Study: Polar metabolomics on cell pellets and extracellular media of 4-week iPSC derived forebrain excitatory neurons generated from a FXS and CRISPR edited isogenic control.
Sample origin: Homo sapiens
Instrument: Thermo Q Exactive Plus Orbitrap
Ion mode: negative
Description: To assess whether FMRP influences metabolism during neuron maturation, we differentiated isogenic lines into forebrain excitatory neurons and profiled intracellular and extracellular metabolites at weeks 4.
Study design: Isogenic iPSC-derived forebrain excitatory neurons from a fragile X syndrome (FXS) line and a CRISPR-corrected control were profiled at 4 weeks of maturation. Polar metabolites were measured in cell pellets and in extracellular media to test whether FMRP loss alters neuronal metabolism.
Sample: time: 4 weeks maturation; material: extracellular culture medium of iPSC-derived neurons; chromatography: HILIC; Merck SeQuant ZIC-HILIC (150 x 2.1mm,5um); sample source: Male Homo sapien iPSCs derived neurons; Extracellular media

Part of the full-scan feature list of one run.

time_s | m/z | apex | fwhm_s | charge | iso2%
338 | 235.076 | 1.2e6 | 6 | - | -
340 | 122.975 | 1.5e6 | 11 | - | -
340 | 136.051 | 1.3e6 | 10 | - | -
340 | 121.040 | 8.6e5 | 37 | - | -
341 | 114.055 | 1.2e6 | 11 | - | -
343 | 468.203 | 9.3e5 | 14 | 1 | -
345 | 230.103 | 7.4e6 | 18 | - | -
345 | 148.043 | 6.1e6 | 14 | 1 | -
347 | 203.082 | 2.7e7 | 14 | 1 | -
347 | 106.040 | 1.5e7 | 21 | - | -
347 | 145.051 | 2.9e6 | 17 | - | -
347 | 93.008 | 8.7e5 | 9 | - | -
348 | 186.113 | 9.6e6 | 18 | 1 | -
348 | 497.173 | 2.5e6 | 11 | 1 | 8
349 | 231.107 | 8.5e5 | 16 | 1 | 5
350 | 411.057 | 1.9e6 | 13 | 1 | 9
351 | 130.040 | 1.0e6 | 9 | - | -
355 | 137.035 | 1.2e6 | 16 | 1 | -
358 | 91.029 | 1.8e6 | 11 | - | -
359 | 94.979 | 5.7e6 | 26 | - | -
364 | 109.040 | 3.9e6 | 54 | - | -
364 | 145.051 | 2.5e6 | 10 | 1 | 4
364 | 148.051 | 1.7e6 | 26 | - | -
364 | 131.035 | 1.4e6 | 30 | - | -
364 | 122.035 | 1.2e6 | 27 | - | -
364 | 159.067 | 1.1e6 | 42 | 1 | -
364 | 130.040 | 1.0e6 | 4 | - | -
364 | 136.051 | 1.0e6 | 39 | 1 | -
364 | 175.062 | 8.9e5 | 27 | - | -
372 | 130.040 | 9.8e5 | 13 | - | -
374 | 151.025 | 4.0e6 | 14 | 1 | -
374 | 91.029 | 1.6e6 | 12 | - | -
378 | 114.055 | 1.4e6 | 39 | - | -
378 | 166.053 | 1.0e6 | 93 | - | -
381 | 130.040 | 1.1e6 | 4 | - | -
385 | 116.071 | 1.4e8 | 16 | 1 | -
385 | 117.074 | 8.1e6 | 16 | 1 | -
391 | 83.024 | 3.2e6 | 11 | - | -
391 | 132.056 | 3.1e6 | 6 | - | -
392 | 91.029 | 2.2e6 | 7 | - | -
392 | 82.028 | 1.2e6 | 17 | - | -
392 | 130.040 | 1.1e6 | 10 | - | -
392 | 150.066 | 8.7e5 | 10 | - | -
394 | 136.051 | 9.8e5 | 6 | - | -
394 | 306.120 | 1.1e7 | 13 | 1 | 2
395 | 106.040 | 1.1e7 | 6 | - | -
395 | 340.104 | 7.3e6 | 14 | 1 | 3
397 | 94.979 | 8.2e6 | 47 | - | -
397 | 91.029 | 2.1e6 | 4 | - | -
397 | 76.969 | 1.2e6 | 94 | - | -
397 | 131.090 | 1.2e6 | 53 | - | -
398 | 237.124 | 8.6e5 | 38 | 1 | -
400 | 114.055 | 1.7e8 | 13 | 1 | -
400 | 115.058 | 9.4e6 | 13 | 1 | -
401 | 237.091 | 1.0e7 | 5 | 1 | 4
401 | 293.176 | 9.5e5 | 28 | 1 | 1
402 | 202.048 | 1.0e6 | 21 | - | -
404 | 220.101 | 1.4e6 | 23 | 1 | 5
405 | 180.066 | 3.3e7 | 13 | 1 | -
405 | 172.097 | 5.1e6 | 18 | 1 | -
405 | 383.123 | 4.2e6 | 10 | 1 | 3
405 | 216.087 | 4.0e6 | 18 | 1 | -
405 | 354.032 | 2.5e6 | 13 | 1 | 8
407 | 136.051 | 1.0e6 | 9 | - | -
407 | 122.035 | 9.1e5 | 7 | - | -
411 | 106.040 | 1.4e7 | 9 | - | -
411 | 130.040 | 1.5e6 | 19 | - | -
415 | 91.029 | 2.8e6 | 11 | - | -
415 | 122.035 | 1.6e6 | 16 | - | -
415 | 237.091 | 2.5e6 | 3 | 1 | 5
421 | 172.957 | 2.2e6 | 71 | - | -
424 | 135.029 | 4.5e6 | 10 | 1 | -
427 | 91.029 | 2.6e6 | 6 | - | -
432 | 80.916 | 9.4e5 | 13 | - | -
434 | 150.066 | 1.2e6 | 32 | - | -
437 | 107.035 | 8.0e6 | 33 | - | -
437 | 135.029 | 6.0e6 | 9 | 1 | -
437 | 132.056 | 5.0e6 | 32 | - | -
437 | 145.051 | 4.1e6 | 32 | 1 | 4
437 | 91.029 | 2.9e6 | 9 | 1 | -
437 | 131.035 | 2.7e6 | 17 | 1 | -
437 | 92.024 | 2.1e6 | 10 | - | -
437 | 157.051 | 1.9e6 | 17 | - | -
437 | 121.051 | 1.9e6 | 33 | 1 | -
437 | 163.062 | 1.7e6 | 23 | 1 | -
437 | 108.019 | 9.8e5 | 22 | - | -
437 | 191.056 | 9.8e5 | 9 | - | -
437 | 172.062 | 8.6e5 | 14 | - | -
437 | 125.035 | 8.3e5 | 10 | - | -
438 | 165.040 | 1.7e6 | 10 | 1 | -
440 | 92.927 | 2.2e6 | 9 | - | -
440 | 94.924 | 1.7e6 | 9 | - | -
441 | 208.934 | 4.4e6 | 19 | - | -
441 | 210.931 | 1.9e6 | 19 | - | -
441 | 312.909 | 9.5e5 | 15 | 1 | 47
441 | 330.919 | 8.5e5 | 14 | - | -
442 | 292.104 | 5.0e7 | 10 | 1 | 2
442 | 286.912 | 1.6e6 | 14 | - | -
443 | 232.924 | 1.5e6 | 13 | - | -
443 | 230.103 | 9.4e5 | 13 | - | -
444 | 91.029 | 2.8e6 | 9 | - | -
444 | 130.040 | 2.8e6 | 6 | - | -
444 | 92.024 | 2.4e6 | 27 | - | -
444 | 133.051 | 2.4e6 | 22 | - | -
444 | 93.008 | 1.5e6 | 14 | - | -
444 | 146.035 | 9.8e5 | 14 | - | -
444 | 152.046 | 8.5e5 | 22 | - | -
447 | 96.968 | 5.1e6 | 14 | - | -
447 | 130.888 | 3.5e6 | 11 | 1 | 41
447 | 128.891 | 2.9e6 | 11 | 1 | -
447 | 92.927 | 2.9e6 | 10 | - | -
447 | 98.966 | 2.0e6 | 14 | - | -
447 | 94.924 | 2.0e6 | 10 | - | -
447 | 207.068 | 9.7e5 | 13 | - | -
447 | 220.101 | 9.4e5 | 13 | - | -
447 | 198.954 | 8.1e5 | 13 | - | -
448 | 217.048 | 2.3e7 | 13 | 1 | 33
448 | 89.023 | 5.1e6 | 134 | - | -
448 | 285.046 | 4.2e6 | 11 | 1 | 4
448 | 181.071 | 3.9e6 | 14 | 1 | -
448 | 142.050 | 2.3e6 | 14 | 1 | -
448 | 128.034 | 1.5e6 | 34 | - | -
448 | 162.838 | 8.4e5 | 24 | - | -
448 | 160.841 | 8.4e5 | 23 | - | -
448 | 284.049 | 1.1e6 | 10 | - | -
450 | 379.115 | 2.3e6 | 7 | 1 | 3
451 | 106.040 | 2.2e7 | 6 | - | -
451 | 91.029 | 3.2e6 | 6 | - | -
451 | 280.104 | 7.8e5 | 9 | 1 | -
452 | 132.056 | 5.8e6 | 22 | - | -
452 | 118.040 | 2.5e6 | 22 | 1 | -
452 | 120.056 | 2.2e6 | 22 | - | -
452 | 197.807 | 9.0e5 | 24 | - | -
452 | 116.024 | 8.7e5 | 14 | - | -
452 | 201.078 | 8.2e5 | 14 | - | -
460 | 215.032 | 3.6e6 | 11 | 1 | 35
460 | 176.009 | 8.5e5 | 11 | - | -
461 | 74.023 | 2.9e6 | 6 | - | -
461 | 119.053 | 1.8e6 | 4 | - | -
463 | 292.017 | 1.4e6 | 11 | - | -
464 | 298.115 | 3.7e6 | 10 | 1 | -
464 | 259.091 | 5.4e6 | 9 | 1 | 1
465 | 118.050 | 8.7e7 | 10 | 1 | -
465 | 107.035 | 9.4e6 | 23 | - | -
465 | 74.023 | 5.9e6 | 10 | 1 | -
465 | 91.029 | 3.0e6 | 7 | - | -
465 | 72.008 | 1.3e6 | 11 | - | -
467 | 165.040 | 2.7e6 | 10 | 1 | -
470 | 290.089 | 2.1e6 | 10 | - | -
470 | 295.103 | 1.8e6 | 8 | 1 | -
472 | 154.061 | 6.0e7 | 20 | 1 | 1
472 | 130.050 | 4.1e6 | 11 | 1 | -
474 | 91.029 | 4.2e6 | 6 | 1 | -
474 | 136.051 | 2.9e6 | 36 | 1 | -
475 | 107.035 | 1.3e7 | 19 | 1 | -
475 | 109.039 | 7.3e6 | 73 | 1 | -
475 | 132.056 | 6.9e6 | 46 | 1 | 3
475 | 145.051 | 6.5e6 | 31 | 1 | -
475 | 131.035 | 4.0e6 | 13 | - | -
475 | 148.051 | 3.3e6 | 33 | - | -
475 | 118.040 | 3.2e6 | 30 | 1 | -
475 | 122.035 | 3.2e6 | 31 | 1 | -
475 | 120.056 | 2.8e6 | 7 | - | -
475 | 134.035 | 2.8e6 | 33 | - | -
475 | 171.067 | 2.7e6 | 31 | 1 | -
475 | 157.051 | 2.7e6 | 31 | - | -
475 | 130.040 | 2.7e6 | 33 | 1 | -
475 | 121.051 | 2.6e6 | 31 | 1 | -
475 | 163.062 | 2.6e6 | 31 | - | -
475 | 92.024 | 2.6e6 | 34 | - | -
475 | 105.045 | 2.4e6 | 31 | 1 | 59
475 | 159.067 | 2.2e6 | 33 | 1 | -
475 | 150.066 | 2.0e6 | 33 | 1 | -
475 | 186.078 | 1.9e6 | 30 | - | -
475 | 175.062 | 1.8e6 | 31 | - | -
475 | 147.067 | 1.7e6 | 19 | 1 | 7
475 | 90.008 | 1.7e6 | 30 | - | -
475 | 81.044 | 1.7e6 | 73 | - | -
475 | 123.055 | 1.7e6 | 37 | 1 | -
475 | 189.077 | 1.6e6 | 30 | 1 | -
475 | 162.066 | 1.4e6 | 33 | - | -
475 | 121.040 | 1.4e6 | 71 | - | -
475 | 95.024 | 1.4e6 | 83 | - | -
475 | 198.078 | 1.4e6 | 17 | 1 | -
475 | 187.062 | 1.3e6 | 31 | - | -
475 | 108.019 | 1.3e6 | 31 | - | -
475 | 172.062 | 1.3e6 | 30 | - | -
475 | 110.035 | 1.3e6 | 21 | - | -
475 | 82.040 | 1.2e6 | 56 | - | -
475 | 137.035 | 1.2e6 | 14 | - | -
475 | 173.046 | 1.2e6 | 11 | - | -
475 | 202.073 | 1.2e6 | 30 | - | -
475 | 177.077 | 1.2e6 | 31 | - | -
475 | 160.051 | 1.2e6 | 31 | - | -
475 | 149.046 | 1.1e6 | 31 | - | -
475 | 144.056 | 1.1e6 | 37 | - | -
475 | 93.045 | 1.0e6 | 24 | - | -
475 | 146.071 | 1.0e6 | 38 | - | -
475 | 173.082 | 9.8e5 | 30 | - | -
475 | 119.024 | 8.9e5 | 31 | - | -
